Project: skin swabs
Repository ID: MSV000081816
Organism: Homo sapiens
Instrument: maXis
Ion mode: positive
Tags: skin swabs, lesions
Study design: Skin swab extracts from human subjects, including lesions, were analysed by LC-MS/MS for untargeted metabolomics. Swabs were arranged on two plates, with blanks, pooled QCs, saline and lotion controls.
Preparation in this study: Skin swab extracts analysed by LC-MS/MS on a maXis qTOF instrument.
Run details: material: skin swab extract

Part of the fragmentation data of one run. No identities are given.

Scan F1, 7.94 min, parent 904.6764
101.0952=89
104.0807=77
115.0994=83
173.1523=66
187.1293=63
213.0522=60
229.1246=65
231.1873=62
249.2028=77
287.2577=52
289.1995=69
347.2918=68
355.1797=52
416.7164=59
475.2834=64
478.1010=59
553.7037=45
560.7681=56
566.6144=73
667.1675=87
700.4843=45
703.4658=59
733.5563=52
755.5178=46
789.2296=59
813.0428=46
826.8951=100
901.6841=79

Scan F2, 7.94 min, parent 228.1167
99.9690=11
164.0597=9
211.1283=22
228.1191=100

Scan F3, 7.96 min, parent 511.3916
99.0006=10
107.0472=11
117.0889=6
133.0807=8
153.0490=8
175.1139=11
177.9553=10
193.1198=10
219.1733=7
221.0549=6
221.1346=6
234.1787=7
261.2181=100
262.2203=13
265.2065=9
304.8291=7
316.3029=6
319.2632=30
320.2606=11
333.2379=6
385.2547=7
389.2444=10
447.2682=7
471.3306=8
499.3602=7
508.5784=53
509.5841=68
509.8251=6

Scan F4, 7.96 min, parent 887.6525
101.0955=23
115.1110=30
117.0902=13
130.1543=14
173.1248=12
173.1507=100
175.1360=10
229.1203=10
231.1992=39
232.1964=12
243.2003=16
289.2328=12
347.2776=44
357.2220=11
425.3101=11
428.9780=11
463.3781=11
485.0441=16
505.3751=10
522.4161=11
603.4232=12
674.1256=13
788.1367=13
820.8651=15
882.5339=12
883.6417=11
884.4355=9
887.6543=12

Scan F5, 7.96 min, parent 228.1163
114.0583=18
175.1074=10
191.1781=18
228.1195=100

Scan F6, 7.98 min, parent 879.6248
215.2005=2
301.2747=3
304.0126=3
316.2078=3
343.2278=3
391.0280=2
481.3596=2
499.3502=4
500.7469=2
504.3245=2
517.3639=2
537.0184=2
561.3942=2
565.3917=2
723.7303=2
725.0038=2
732.0137=2
737.8865=3
784.8669=3
805.5359=2
813.9570=2
819.5631=3
835.9061=2
845.0297=3
859.8024=2
872.3716=2
877.6171=3
879.6343=100

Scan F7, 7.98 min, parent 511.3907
81.0308=8
115.1118=18
127.1475=18
163.1191=16
177.8931=11
187.1277=21
190.0178=10
228.1165=18
251.1703=10
252.1715=9
255.0066=19
261.1896=17
261.2198=60
262.2240=30
263.8755=10
264.8986=18
284.3300=26
301.7144=16
319.2578=23
377.3171=12
445.2835=9
467.3899=12
469.3703=11
508.5718=100
509.3246=18
509.3980=16
509.5760=48
511.3859=11

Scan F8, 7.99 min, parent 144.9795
85.0397=1
99.9658=3
103.9560=14
118.9637=5
121.9664=51
123.9799=8
131.9394=4
131.9621=41
133.0083=2
144.9809=100

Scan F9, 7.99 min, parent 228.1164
149.0932=7
200.9646=3
209.1073=6
211.1240=7
212.1658=8
226.0966=15
228.1199=100

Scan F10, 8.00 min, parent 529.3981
80.9461=45
105.0023=86
114.1328=61
117.0886=100
127.1403=68
133.0857=68
170.1273=49
177.0056=50
228.1144=65
256.8086=58
261.2221=55
278.8691=84
287.2013=45
301.1846=93
323.2579=68
338.3336=60
345.3078=78
349.9344=61
361.7906=58
384.2816=55
410.9385=75
435.9384=42
484.9483=58
485.3395=46
490.6649=49
492.8820=80
493.9307=46
527.4297=48

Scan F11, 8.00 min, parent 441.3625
90.9751=67
119.0853=36
141.1644=63
147.1160=60
165.9234=77
191.1712=31
198.8677=30
207.1705=30
215.1867=57
221.1850=58
235.2053=100
256.8261=61
274.1668=19
303.0616=48
303.1428=62
336.8481=40
344.7670=55
385.3053=62
397.4270=71
398.7089=12
401.2816=57
403.3276=41
403.3991=68
421.3674=39
423.1877=48
423.3684=85
424.3686=80
425.3455=28

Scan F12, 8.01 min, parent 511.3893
85.1024=9
172.9355=10
177.1324=9
193.1216=7
222.1597=7
228.1341=9
231.9350=11
240.8507=10
241.9674=9
242.8419=7
262.0589=7
275.2010=7
281.2871=7
287.2592=8
296.9655=8
309.1678=7
320.2775=9
324.9380=9
343.2063=11
345.3033=11
377.2986=7
405.3662=7
470.6973=7
508.5791=100
509.3641=7
509.5707=14
509.8363=19
511.3941=12

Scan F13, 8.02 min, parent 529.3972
177.1087=3
193.0466=3
228.1173=4
242.8469=5
261.2168=4
302.7982=3
306.0574=3
329.1868=3
329.3059=5
363.2140=2
399.1752=3
399.8381=3
400.7666=3
416.0491=3
421.2976=4
422.3137=5
445.2446=3
471.6914=2
483.3593=3
484.9470=2
486.2473=2
487.2664=2
493.8869=3
513.6906=4
526.3776=5
526.6001=4
527.8235=3
529.4041=100

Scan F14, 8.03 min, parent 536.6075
101.0708=5
147.0975=5
185.1476=3
185.1931=7
205.0807=5
214.0095=5
216.9243=5
221.1330=5
227.2406=5
284.3423=4
298.3457=8
299.3533=4
300.0065=6
303.2246=6
358.2345=5
371.1094=4
371.2222=5
379.1145=6
411.2687=4
421.9344=5
429.2925=4
430.2730=4
441.9169=4
443.2829=4
446.2085=5
533.3832=22
534.3804=21
536.6130=100

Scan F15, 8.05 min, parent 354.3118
77.0051=9
99.0632=28
111.0636=8
113.0599=5
114.0803=10
115.0244=5
129.0721=13
145.1114=9
157.1098=9
162.1024=6
169.1273=9
176.1473=5
184.8966=6
203.0255=8
209.1585=7
227.2270=6
242.0312=7
251.2361=6
294.2998=6
295.2744=12
295.3208=5
313.2896=40
314.2957=18
315.2898=8
319.9840=8
331.3002=100
332.2974=33
336.3000=6

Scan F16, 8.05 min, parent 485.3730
143.1116=94
169.1977=51
173.1549=44
214.1520=70
228.1179=66
245.0656=58
260.8178=67
280.8402=54
304.0674=77
358.7450=63
371.2398=75
482.5537=100
483.1481=76
483.3297=64
483.3708=42

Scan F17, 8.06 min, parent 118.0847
108.9445=17
118.0868=100

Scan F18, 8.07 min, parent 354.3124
75.0257=5
97.0982=5
111.0655=4
113.0757=3
117.0753=8
127.0939=4
128.0875=4
168.9222=3
170.1235=4
177.1302=6
184.2265=6
271.2375=4
285.2565=3
298.0319=3
309.8607=4
313.2918=9
314.2893=6
314.3814=4
315.2571=5
315.2948=3
327.2121=4
331.3027=44
332.2782=4
332.3054=9
334.2966=6
336.3088=3
337.3129=3
354.3161=100

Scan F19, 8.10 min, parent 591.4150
133.0931=22
161.1161=33
161.1434=31
175.1321=27
181.1131=25
192.0976=16
228.1180=15
229.2216=23
259.8915=17
297.1967=29
300.8033=19
313.1927=18
317.1710=19
371.2406=17
383.3564=38
384.8659=17
405.9803=21
423.2986=20
429.8530=24
474.2951=19
475.2863=18
503.3350=17
531.7273=26
581.5005=19
585.4285=27
588.4552=100
589.3525=26
589.4024=79

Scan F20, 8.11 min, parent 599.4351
112.1207=12
175.1568=20
197.0716=21
207.0077=21
213.1551=12
213.1762=9
244.8383=17
260.0401=17
299.0258=19
301.2657=17
378.7407=21
398.4051=13
402.3233=19
424.4470=15
439.3415=8
441.2783=12
469.7933=17
480.9014=19
503.3089=13
507.2309=14
540.8826=17
559.3900=15
582.4959=14
596.3756=14
597.4049=100
597.4749=14
597.5633=14
597.9081=83

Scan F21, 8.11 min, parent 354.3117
77.0218=5
85.0984=6
95.0088=4
101.0405=9
102.0437=4
111.0625=9
111.1219=4
113.0766=4
114.0803=4
144.0804=5
147.0796=5
171.1200=3
184.1109=5
199.1527=4
237.0625=4
250.8497=4
253.2871=3
285.2590=3
294.1206=6
295.2819=12
296.2904=3
313.2895=12
313.3349=4
314.3001=3
331.3026=100
331.3953=5
331.9287=3
332.3064=42

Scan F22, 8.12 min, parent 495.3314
115.1080=51
173.1537=100
191.1216=33
214.1539=36
228.1198=31
231.1568=25
231.1955=23
233.1744=41
256.9456=24
273.0804=32
297.1566=44
301.2288=32
302.2213=34
322.0024=28
329.7428=40
348.2815=32
367.8312=31
386.9948=28
404.8088=21
415.8015=24
432.1096=21
492.5517=68
493.3140=20
493.5534=76

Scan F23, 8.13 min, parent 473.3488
98.9418=29
115.0735=85
115.1120=100
116.1177=29
117.0908=95
129.0524=25
158.1209=35
159.1388=25
173.1498=27
175.1290=85
200.1901=21
208.9380=28
228.1224=34
233.1706=76
243.8449=31
251.2065=25
272.0435=9
286.0349=31
291.2109=54
293.7211=10
305.2389=21
349.2894=21
363.1671=16
409.0217=14
453.9763=13
471.1012=52
471.3678=12

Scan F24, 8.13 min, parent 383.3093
158.9716=95
183.1304=39
381.3392=100
381.3984=100

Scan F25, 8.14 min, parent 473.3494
89.0565=24
99.1069=4
115.1117=68
117.0908=100
172.1115=12
173.1523=55
175.1046=16
175.1333=27
228.1155=50
231.1955=19
233.1751=25
251.1770=7
288.0262=15
291.2328=6
292.2141=19
293.2339=13
317.2123=11
325.8475=13
408.2983=12
457.9331=13
471.1097=34
471.2795=16
471.3174=14
471.4846=11
473.3430=56

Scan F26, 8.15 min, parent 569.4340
85.1000=13
133.0820=11
175.1320=20
197.1342=14
205.1422=13
249.1653=8
251.1597=16
251.1865=11
252.1778=12
259.2094=11
261.2212=100
262.2291=41
295.2199=12
298.3421=16
303.1305=12
319.2626=63
348.2906=13
374.7416=8
398.0155=13
428.0067=9
502.3439=10
512.9307=9
560.8764=10
565.6368=8
566.3796=14
566.6205=86
567.3733=22
567.6326=40

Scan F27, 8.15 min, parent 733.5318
155.0681=39
175.1313=29
228.1165=28
238.7958=34
244.8400=27
275.2707=29
301.1425=35
322.0225=44
330.2322=41
347.7813=33
403.0228=39
467.3173=29
473.3406=30
488.1963=29
503.7368=27
532.6124=26
553.3346=27
563.1270=32
665.4177=28
689.3872=30
691.8491=27
699.9955=40
730.4764=100
730.8381=45
730.9750=54
731.4608=27
731.5192=57
731.6151=27

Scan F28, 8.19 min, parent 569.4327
89.0653=10
115.0815=6
117.0908=12
117.1288=5
127.1447=8
133.0621=6
135.1035=7
161.1126=9
177.1253=5
193.1245=18
233.1620=5
251.1640=5
261.2220=73
262.2220=27
292.2276=5
301.3074=5
313.3304=5
319.2607=59
320.2654=7
377.3065=5
405.7105=7
479.6654=5
493.3963=6
495.0168=8
497.3496=5
547.8123=5
566.6229=100
567.6204=29

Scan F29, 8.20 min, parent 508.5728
228.1227=8
256.2985=9
257.3009=5
265.1607=6
270.3076=7
271.3268=4
284.3264=5
284.8147=9
298.3386=5
305.0285=5
347.0443=6
429.3745=8
449.7025=2
471.1082=4
508.5795=100

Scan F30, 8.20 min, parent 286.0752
80.9495=18
81.0726=27
85.1023=25
100.9542=21
125.8535=6
133.0950=6
135.1118=27
145.1249=39
177.1596=17
177.1772=27
181.1607=19
182.1522=24
187.1693=16
191.1799=27
201.1773=21
225.8778=26
227.1962=11
228.1179=100
244.8760=21
257.1599=25

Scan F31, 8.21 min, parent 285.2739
89.0564=6
89.0745=5
95.0851=4
97.1020=5
115.0780=6
121.0975=5
125.0892=3
135.1146=11
144.1040=5
145.1252=5
159.1304=5
187.1699=4
201.1811=3
223.2050=6
228.1212=18
229.1403=5
232.8746=3
242.2050=5
247.2421=5
256.9224=4
273.9229=4
285.2778=100

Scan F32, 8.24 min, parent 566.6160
125.1278=9
127.1458=7
149.0967=9
163.1098=9
175.1579=6
176.1326=10
228.1191=7
229.2120=6
261.2175=11
282.1091=5
282.2802=10
285.2732=7
286.1982=7
298.3352=8
299.7353=8
304.2703=6
309.3651=8
310.3048=15
328.3324=7
346.0280=8
360.9321=5
371.2252=6
385.7953=5
406.1538=8
453.3748=10
533.3033=6
564.6411=86
566.6216=100

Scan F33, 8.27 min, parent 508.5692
89.0597=64
169.1980=64
184.8884=46
203.1420=14
206.1434=54
211.0042=56
219.1643=52
231.2012=46
271.2591=41
298.3488=100
302.0894=39
321.2278=70
441.7486=60
469.3167=24
471.1465=26
473.3215=23
473.4953=27
489.3893=38

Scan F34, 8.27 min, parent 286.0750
80.9478=27
129.0909=54
141.0875=39
142.1254=36
228.1240=100
241.9234=14
284.2878=18
284.3307=62

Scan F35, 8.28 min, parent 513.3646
115.1102=36
117.0901=19
158.1147=26
165.0825=38
173.1530=100
175.1259=33
185.1332=69
202.9710=23
231.1956=29
233.1747=61
243.1756=28
271.2207=35
289.2337=21
301.7100=26
347.2673=17
367.2353=18
369.2569=35
372.2473=30
419.3797=19
429.2771=21
474.2212=20
482.3683=21
487.3121=20
507.3590=48
510.5908=31
510.8554=20
511.3928=17
511.5791=21

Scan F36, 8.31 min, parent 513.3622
81.0301=15
101.0941=13
115.1097=100
117.0746=15
117.0902=20
135.1021=15
137.1296=11
173.1571=33
175.1274=12
212.2397=11
226.1051=12
231.1980=27
232.2024=17
289.2183=13
289.2432=25
299.2961=11
313.2015=12
328.8599=10
347.2806=18
369.2566=16
388.2899=12
389.2475=17
427.3010=12
445.3094=13
487.3229=20
510.5485=16
510.5914=17
510.8333=10

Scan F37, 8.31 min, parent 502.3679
101.0740=12
115.1122=16
115.1322=18
116.1148=18
116.1482=16
117.0909=78
117.1183=16
118.0490=15
158.1129=12
173.1522=65
175.1310=100
177.1158=10
206.0661=13
217.0750=11
233.1725=57
255.1230=10
257.9773=11
291.2188=44
349.2703=16
368.2685=10
407.3040=10
423.3174=9
425.2720=11
426.2418=9
462.3387=10
462.3605=11
483.3382=13
500.2701=9

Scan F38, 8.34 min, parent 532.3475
98.1015=21
117.0867=6
210.9008=10
221.1340=16
223.8937=17
228.1200=27
230.9800=13
235.2034=15
292.2125=5
309.1827=16
323.0411=19
332.1402=19
359.1977=17
364.2337=14
392.0327=12
406.2438=25
423.9165=6
425.3577=7
426.8848=10
475.2910=9
495.1624=10
512.7285=12
513.9943=10
528.9904=13
529.4028=14
530.0958=7
532.3508=100

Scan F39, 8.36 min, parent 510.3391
77.0604=7
89.0565=8
115.1100=6
117.0951=9
118.0887=9
173.1532=24
174.1568=17
175.1364=5
205.1382=6
214.1660=9
228.1120=6
237.2159=6
243.1786=9
256.2934=8
257.3002=4
271.2057=7
336.1382=6
341.3351=5
349.2458=7
355.9911=5
371.2373=8
429.2766=8
431.9027=5
445.3163=6
490.0645=4
500.3510=7
507.3282=5
508.5777=100

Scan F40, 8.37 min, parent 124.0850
123.0571=5
123.0920=12
124.0356=8
124.0860=100
124.1070=9
124.1415=4

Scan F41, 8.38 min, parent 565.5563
104.0745=8
117.0897=10
169.1915=11
209.9083=8
228.1228=32
229.1266=16
281.2989=17
282.2763=100
283.2812=9
298.3359=18
299.3052=16
300.2958=7
309.3250=37
310.3087=63
311.3055=17
314.3542=10
322.0092=6
328.3423=7
358.9837=11
368.7603=5
386.9671=8
387.2187=6
485.3739=6
511.3130=11
519.8309=9
562.5911=23
563.5589=6
563.6279=9

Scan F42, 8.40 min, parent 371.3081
90.9746=8
101.0653=7
111.0430=24
113.1367=5
119.9938=2
129.0545=100
131.0619=8
147.0659=61
148.0707=9
149.0674=10
183.1132=6
241.1785=24
242.1613=6
242.1760=6
251.9658=7
254.8156=3
259.1905=6
267.0212=7
284.8112=5
341.0526=4
369.2970=5
369.4272=5
371.3105=12

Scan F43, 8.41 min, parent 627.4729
97.0682=29
103.0767=23
108.0855=29
117.0953=20
175.1117=34
175.1291=30
206.1236=33
228.1187=26
233.1767=19
261.2184=100
282.2240=30
301.2488=20
309.1996=17
319.2613=57
320.2684=28
321.2573=18
343.0562=21
361.3278=16
382.9762=25
397.3057=18
423.9929=17
428.2611=17
435.3350=17
443.8899=18
520.2463=19
624.7485=25
625.0688=22
627.4774=56

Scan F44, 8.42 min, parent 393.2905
114.1335=9
149.0242=22
150.0225=7
167.0295=14
190.8988=8
281.1739=7
345.0483=4
354.1838=7
375.1071=3
377.3095=6
393.2963=100

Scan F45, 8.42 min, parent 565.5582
101.0575=8
117.0939=7
148.1060=5
190.9510=5
218.0916=8
228.1180=14
263.1900=7
281.2930=11
282.2767=89
283.2941=5
284.2831=5
284.8233=5
286.7994=6
299.3016=11
309.3253=22
310.3076=99
311.3172=11
327.3318=31
328.3352=5
399.7975=7
420.2686=5
447.2848=7
453.3954=5
483.9335=5
493.9117=8
547.3619=5
563.3368=10
565.5644=100

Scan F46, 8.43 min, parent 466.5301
126.1010=10
127.1477=10
128.9595=10
200.2015=11
228.1191=7
298.3411=11
306.8712=3
464.3150=4
464.5143=2
466.5289=100

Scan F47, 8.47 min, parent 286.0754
80.9472=24
128.9658=17
228.1215=100
230.1205=20
243.1335=19
244.8851=15
251.9005=15

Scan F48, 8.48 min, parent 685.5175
85.1043=29
129.1341=25
133.0876=27
175.1393=28
207.1678=25
228.1221=32
261.2167=100
262.2413=24
278.9786=27
298.1783=38
302.2611=26
309.2023=42
310.3089=41
319.2594=94
365.2587=25
392.0892=26
435.3382=27
482.7805=35
485.2511=33
493.3699=32
519.0804=28
551.4323=29
586.6976=38
644.9813=32
682.4572=41
682.6340=36
683.5137=30
683.7019=26

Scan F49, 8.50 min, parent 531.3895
97.0661=10
105.0032=8
115.0778=11
115.1126=63
116.1127=10
117.0915=100
118.0945=8
173.1513=31
174.1520=7
175.1321=30
178.1815=9
215.1707=8
228.1149=7
233.1716=19
234.1678=9
251.1962=8
291.2222=23
292.2270=8
308.1298=7
327.1737=8
349.2584=24
414.2692=8
424.7393=7
465.4315=9
471.3528=7
480.3370=8
498.2756=8
528.8892=9

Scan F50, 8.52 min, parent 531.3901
85.1020=9
101.0999=7
107.9647=7
115.1118=60
116.1151=6
117.0464=6
117.0901=100
118.0953=6
123.0146=5
132.1153=5
158.1181=9
173.1563=57
174.1159=6
174.1590=7
175.1333=54
181.0993=6
233.1725=65
242.0264=6
291.2273=8
292.2164=8
347.2728=5
349.2723=9
407.3083=8
409.3147=6
412.1850=6
467.1294=5
481.2510=6
522.3239=5

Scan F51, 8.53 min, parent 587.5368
171.9221=41
175.1317=37
184.8895=34
228.1291=100
229.1291=25
257.2265=43
275.1125=37
277.0729=59
278.8219=27
301.2187=61
366.7748=35
407.6941=32
413.2586=22
419.7630=18
427.2988=27
436.2207=59
477.1351=27
485.3883=26
498.8474=29
555.7089=34
558.0173=25
584.0117=23
584.4034=32
